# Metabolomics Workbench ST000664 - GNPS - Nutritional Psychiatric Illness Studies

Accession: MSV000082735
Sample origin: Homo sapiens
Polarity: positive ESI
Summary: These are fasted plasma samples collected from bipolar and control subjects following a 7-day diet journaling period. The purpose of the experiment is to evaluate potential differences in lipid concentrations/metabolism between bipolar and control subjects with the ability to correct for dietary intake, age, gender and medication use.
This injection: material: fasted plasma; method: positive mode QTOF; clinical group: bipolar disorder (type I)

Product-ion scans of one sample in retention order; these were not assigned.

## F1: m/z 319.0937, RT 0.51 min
# peak_mz,I [%]
94.9300,8
122.9265,3
136.9390,32
136.9828,2
138.9386,39
160.8984,3
176.8729,2
176.9398,4
192.9058,1
218.2596,2
218.9433,11
220.9012,2
220.9400,19
221.0321,2
234.9169,2
236.9122,12
236.9458,5
259.0984,1
274.9085,10
319.0962,100

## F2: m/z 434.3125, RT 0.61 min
# peak_mz,I [%]
59.0630,11
107.0863,3
108.0893,2
119.0860,40
120.0892,24
121.0929,6
135.0804,17
136.0840,11
137.0874,4
282.1419,5
283.1438,6
416.2182,4
417.2171,100
434.3113,74

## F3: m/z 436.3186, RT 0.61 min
# peak_mz,I [%]
59.0620,9
60.0657,4
113.0525,7
119.0476,3
119.0828,17
120.0890,21
121.0927,7
131.0595,3
135.0793,4
136.0844,12
137.0836,2
138.0934,2
195.0391,5
219.1306,5
221.1597,3
283.1129,6
354.0755,7
376.2575,92
377.2461,5
377.2674,3
378.2632,3
401.1671,5
401.2477,7
419.2229,80
436.3143,100

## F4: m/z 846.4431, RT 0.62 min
# peak_mz,I [%]
119.0857,11
135.0801,3
281.1378,7
415.2107,100
432.2372,43
846.4413,17

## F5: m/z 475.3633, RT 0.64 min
# peak_mz,I [%]
59.0625,100
60.0661,18
100.1128,7
251.0503,2
302.1908,4
363.1741,2
376.2599,82
417.2321,3
473.7373,4
475.3667,99

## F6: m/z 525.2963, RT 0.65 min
# peak_mz,I [%]
111.0916,100
331.0536,4
360.9616,4
406.9649,4
508.3804,14
525.3003,62

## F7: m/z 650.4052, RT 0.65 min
# peak_mz,I [%]
119.0863,4
219.1745,59
235.1964,3
236.2203,1
281.1377,2
299.1465,4
414.2197,11
415.2034,7
415.2131,8
415.2232,2
432.2294,5
453.1510,5
453.1746,7
454.1731,16
455.1535,4
455.1767,6
456.1709,35
590.1865,1
650.4090,100

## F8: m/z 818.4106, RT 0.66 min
# peak_mz,I [%]
105.0700,3
119.0841,13
135.0802,2
281.1346,5
295.1209,2
384.1756,9
387.1812,29
404.2075,16
415.2095,100
432.2360,50
453.1600,3
454.1776,4

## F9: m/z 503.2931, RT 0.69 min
# peak_mz,I [%]
59.0608,4
70.0665,12
88.0772,100
89.0799,26
89.1090,5
117.0727,5
119.0853,87
120.0877,40
135.0789,12
281.1464,13
415.2109,92
416.2149,86
443.1963,15

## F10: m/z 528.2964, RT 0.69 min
# peak_mz,I [%]
89.0637,3
114.0649,3
114.0913,8
119.0855,63
135.0824,17
177.1077,4
239.1541,7
281.1334,10
281.1529,8
327.2006,27
334.0731,6
394.0747,6
405.9524,12
415.2071,93
453.1583,10
454.1797,23
468.1324,10
511.3940,7
528.2938,100

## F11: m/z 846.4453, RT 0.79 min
# peak_mz,I [%]
119.0863,10
135.0806,3
281.1382,6
415.2110,100
432.2373,31
846.4377,11

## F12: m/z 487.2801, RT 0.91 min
# peak_mz,I [%]
59.0630,19
73.0774,1
146.8775,1
149.0948,1
195.0331,2
232.9860,2
427.0182,2
487.2785,100

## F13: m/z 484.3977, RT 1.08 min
# peak_mz,I [%]
88.0763,4
89.0603,3
119.0865,3
133.0846,4
247.2073,3
263.1273,12
265.2140,4
273.2577,3
279.2327,3
291.2321,4
319.2630,3
327.2025,15
333.2812,4
371.3258,5
385.3438,6
389.3387,13
395.3214,3
395.3310,4
397.1995,10
403.3566,49
405.3644,3
413.3384,46
421.3690,7
424.1425,4
431.3024,3
431.3513,100
449.3600,66
467.3720,81

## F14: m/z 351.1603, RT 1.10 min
# peak_mz,I [%]
133.0301,10
193.0631,33
221.0945,8
231.0782,15
232.9820,8
233.0573,16
259.0772,28
277.0861,100
333.2684,6
351.1622,27

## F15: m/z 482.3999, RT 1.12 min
# peak_mz,I [%]
89.0613,5
133.0853,16
161.1310,3
177.1092,8
184.0766,11
195.1250,3
223.1701,3
269.2353,7
277.2126,6
279.2313,7
283.0432,5
283.1738,56
305.2445,4
345.2388,6
363.3214,3
369.3081,5
377.3447,4
393.3294,6
401.3416,21
411.3086,3
411.3254,15
411.3401,6
419.3412,6
422.2122,5
429.3322,39
447.3426,65
465.3626,69
482.4029,100

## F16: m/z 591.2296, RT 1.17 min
# peak_mz,I [%]
116.9666,8
195.0361,100
531.3284,4
532.2616,2
582.3885,4
591.2263,19

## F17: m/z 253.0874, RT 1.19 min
# peak_mz,I [%]
59.0630,39
88.9363,5
114.9521,6
116.9679,93
134.9796,5
152.9924,2
195.0362,100
253.0883,9

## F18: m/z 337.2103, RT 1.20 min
# peak_mz,I [%]
59.0631,100
130.8943,2
149.0224,3
174.9216,8
201.0459,7
216.9501,15
235.0132,6
277.0162,3
277.0304,10
279.0967,49

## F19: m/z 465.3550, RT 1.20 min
# peak_mz,I [%]
59.0669,37
119.0799,16
195.0316,13
263.1442,23
277.2152,24
287.2322,8
289.2174,33
315.2339,17
411.3157,20
429.3423,100
447.3459,51

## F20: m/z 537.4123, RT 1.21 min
# peak_mz,I [%]
195.0391,15
223.1702,9
259.0644,8
277.2094,6
281.0506,12
282.0468,22
367.2717,11
389.2674,7
389.3408,23
391.2735,6
399.3098,10
416.0262,7
417.1655,14
423.3134,6
455.3907,5
465.3549,9
466.3616,5
466.3768,7
477.2489,26
483.3911,12
484.3863,12
501.3889,41
502.3806,12
502.4054,61
519.4094,100
520.1469,13
520.4168,21
537.4075,29

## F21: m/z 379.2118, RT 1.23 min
# peak_mz,I [%]
59.0613,13
59.0689,4
100.1147,17
113.1381,24
149.0208,89
172.9382,15
214.9529,100
217.0185,8
232.9610,9
245.2433,17
256.9626,27
256.9785,9
258.9624,13
261.1526,18
296.9512,38
305.2716,29

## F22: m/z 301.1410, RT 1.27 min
# peak_mz,I [%]
57.0703,2
108.0037,3
122.0057,3
135.0129,4
138.9649,2
165.9768,39
166.9848,4
180.9779,22
188.9974,1
198.0399,3
198.9914,8
240.2278,2
240.9890,9
245.0759,3
255.1165,4
258.9983,3
268.0108,3
283.1750,6
301.1454,100

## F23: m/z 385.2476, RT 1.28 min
# peak_mz,I [%]
59.0622,83
81.0715,5
119.0837,8
119.0911,4
253.0749,9
254.0779,9
265.1580,10
367.3270,4
368.3298,15
368.3921,19
385.2507,100

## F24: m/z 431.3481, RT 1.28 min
# peak_mz,I [%]
59.0628,67
195.0376,11
237.0840,11
413.3129,2
413.3243,2
414.2952,3
431.3464,100

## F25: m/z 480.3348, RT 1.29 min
# peak_mz,I [%]
57.0761,30
85.1029,14
105.0620,15
133.0896,39
163.1507,56
207.0342,42
221.1327,29
221.1506,7
223.0626,22
281.0372,49
286.2713,25
355.0667,9
372.9666,28
397.2422,10
408.7476,30
409.2871,10
417.3338,20
420.1815,90
420.9702,10
427.3175,51
445.3285,88
463.2024,42
463.3406,100
463.3747,42

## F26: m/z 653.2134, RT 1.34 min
# peak_mz,I [%]
59.0636,9
104.1078,2
184.0715,2
542.3260,1
568.3210,6
593.3008,16
653.2204,100

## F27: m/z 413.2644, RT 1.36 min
# peak_mz,I [%]
59.0628,2
101.1107,1
121.1023,2
133.0611,1
133.0993,1
146.8645,1
148.8888,1
173.0942,5
232.9816,19
233.0053,2
233.9854,3
250.9946,2
292.9895,4
293.0063,28
311.0244,1
315.2639,2
342.2910,1
353.0261,4
360.2918,5
395.2986,4
413.2616,100

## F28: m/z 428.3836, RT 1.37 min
# peak_mz,I [%]
59.0627,64
119.0894,7
147.0758,2
163.1467,8
263.1281,29
263.1419,10
277.1496,20
278.0076,10
375.3392,12
393.3393,4
411.1812,8
411.2134,25
428.3873,100

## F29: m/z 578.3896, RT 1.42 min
# peak_mz,I [%]
104.1072,3
184.0723,13
502.3231,6
520.3385,100
578.3919,11

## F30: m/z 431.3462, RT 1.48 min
# peak_mz,I [%]
59.0629,77
116.9684,4
195.0364,18
237.0833,15
251.1935,2
311.2043,3
371.2704,2
431.3473,100

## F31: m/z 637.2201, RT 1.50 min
# peak_mz,I [%]
59.0625,12
133.0818,2
134.0880,1
184.0696,1
217.0157,1
289.2416,1
291.2409,2
292.2336,2
293.2390,3
294.2412,1
301.2193,1
443.3170,2
475.2029,1
517.2482,1
517.3429,8
555.4733,1
559.3649,4
577.1522,1
577.2590,2
577.3691,6
577.3929,4
620.4070,4
620.4268,13
620.4659,1
637.2188,100

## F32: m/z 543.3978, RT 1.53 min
# peak_mz,I [%]
59.0598,1
59.0652,3
104.1071,5
146.9843,1
195.0287,1
314.9805,1
315.0018,2
338.2758,3
349.1761,23
349.2149,1
444.3976,2
462.3941,5
483.1713,6
483.2542,2
484.2497,31
490.3994,1
525.2958,2
525.3896,2
543.3984,100

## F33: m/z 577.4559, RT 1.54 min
# peak_mz,I [%]
59.0623,19
116.9668,4
195.0350,28
283.1758,2
289.1348,2
314.2776,1
349.1594,4
349.1707,5
353.2147,3
395.2706,3
415.2066,3
417.2228,3
431.3165,4
456.2016,4
460.2592,5
480.3900,9
497.4214,13
517.1712,5
517.2101,10
517.2533,6
517.3342,4
517.3596,11
519.3278,19
535.3664,4
559.3688,32
559.4584,11
577.4564,100

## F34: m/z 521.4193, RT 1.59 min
# peak_mz,I [%]
86.0948,7
104.1085,27
116.9678,9
119.0881,7
124.9978,7
184.0737,100
185.0758,35
195.0366,93
232.9844,7
258.1103,5
375.3561,7
391.3508,11
405.3651,4
461.1920,16
467.3999,8
485.4029,17
503.3361,48
503.4121,30
507.3362,9
519.6602,3
521.4168,92

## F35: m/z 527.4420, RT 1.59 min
# peak_mz,I [%]
59.0632,20
89.0614,2
133.0856,4
195.0349,2
238.9994,2
327.1931,4
328.2057,4
474.3558,3
510.3927,8
527.4414,100

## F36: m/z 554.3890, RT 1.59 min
# peak_mz,I [%]
104.1070,3
184.0733,23
478.3341,6
496.3401,100
554.3956,12

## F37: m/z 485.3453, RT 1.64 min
# peak_mz,I [%]
89.0669,8
133.0873,18
177.1082,5
191.1056,5
195.0335,8
247.2108,15
261.1059,13
263.1295,18
264.2490,6
291.2297,7
303.1928,7
335.2552,7
359.2122,18
367.1910,6
390.3434,6
404.3617,12
408.3477,8
414.3536,21
425.1543,15
425.1747,13
427.4102,8
432.3446,15
432.3626,30
450.3650,48
467.3738,6
468.3759,19
483.8028,6
485.3430,100

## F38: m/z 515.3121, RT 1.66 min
# peak_mz,I [%]
86.0951,2
104.1070,11
136.9294,1
162.9465,2
181.0187,1
184.0736,2
192.9576,1
236.9869,1
240.1074,1
242.9171,1
283.2728,1
295.1970,1
313.2754,6
346.0174,1
346.9572,1
419.1758,1
419.2574,4
431.1851,3
449.2013,1
475.2122,1
475.2356,1
476.7572,1
478.2574,4
478.3280,12
485.7768,7
496.3348,1
498.4034,1
515.3101,100

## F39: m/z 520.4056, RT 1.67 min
# peak_mz,I [%]
104.1075,24
105.1117,4
124.9981,5
146.9824,6
166.0629,3
184.0731,68
313.2763,3
314.2702,3
315.2740,6
415.2176,3
460.2529,25
460.3176,3
461.2540,100
502.3284,16
518.7071,4

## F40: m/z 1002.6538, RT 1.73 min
# peak_mz,I [%]
104.1096,1
184.0711,1
459.2497,3
478.3296,2
496.3345,13
510.3539,2
518.3188,9
519.3118,1
534.2903,4
754.9892,1
910.5371,1
954.5444,1
991.6699,26
992.6592,1
1002.6533,100

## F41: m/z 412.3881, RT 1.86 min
# peak_mz,I [%]
59.0636,60
100.1163,5
150.0377,4
217.0121,13
217.0253,4
218.0231,17
232.9820,10
293.0016,5
293.1755,12
352.0409,5
377.2945,3
395.3880,2
412.3925,100

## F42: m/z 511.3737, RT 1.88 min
# peak_mz,I [%]
86.0982,3
125.0001,4
184.0732,100
185.0761,28
493.3455,9

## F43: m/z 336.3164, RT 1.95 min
# peak_mz,I [%]
71.0865,2
89.0612,25
93.0759,2
109.1015,2
133.0874,11
151.0972,100
301.2874,5
319.2897,47

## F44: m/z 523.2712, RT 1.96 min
# peak_mz,I [%]
59.0636,8
86.0985,5
104.1076,25
105.1111,5
124.9993,6
166.0670,3
184.0739,100
185.0768,27
340.2902,6
359.1900,3
505.3509,57
521.6785,3
523.2719,18

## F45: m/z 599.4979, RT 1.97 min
# peak_mz,I [%]
59.0631,5
319.1942,100
337.2054,13
599.4903,27

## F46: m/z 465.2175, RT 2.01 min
# peak_mz,I [%]
117.0734,3
119.0844,17
131.0853,5
143.0858,5
145.0997,5
165.0441,6
195.0359,6
197.0684,10
220.1242,34
223.1446,3
223.1605,5
224.1699,9
225.0703,16
235.1478,100
237.1637,30
281.1049,5
281.1150,16
303.2221,4
313.1374,14
331.1425,46
336.2338,6
405.3079,3
412.3363,10
430.3458,4
434.2532,8
447.3364,6
448.3552,22
465.2236,17

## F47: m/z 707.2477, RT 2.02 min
# peak_mz,I [%]
184.0758,3
232.9857,6
250.9939,3
324.9111,13
342.9128,2
427.0099,100
445.0217,18
512.3813,3
513.2266,14
513.3616,8
647.2673,3
707.2509,90

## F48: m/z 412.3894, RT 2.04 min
# peak_mz,I [%]
59.0624,87
100.1143,4
149.0230,3
217.0186,7
218.0211,18
232.9831,4
293.0072,5
352.0392,3
359.2902,3
412.3906,100

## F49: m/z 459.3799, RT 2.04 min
# peak_mz,I [%]
59.0629,54
181.1677,1
297.2454,6
316.1789,6
319.1975,3
320.1943,3
401.1807,5
401.1964,7
402.0724,5
441.3425,8
442.3347,7
459.3825,100

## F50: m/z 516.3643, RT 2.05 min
# peak_mz,I [%]
104.1066,5
161.0162,2
184.0747,12
322.2419,2
327.2856,3
327.3011,1
457.2879,53
516.3650,100

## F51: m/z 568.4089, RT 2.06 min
# peak_mz,I [%]
184.0734,12
492.3464,7
510.3548,100
568.4073,12
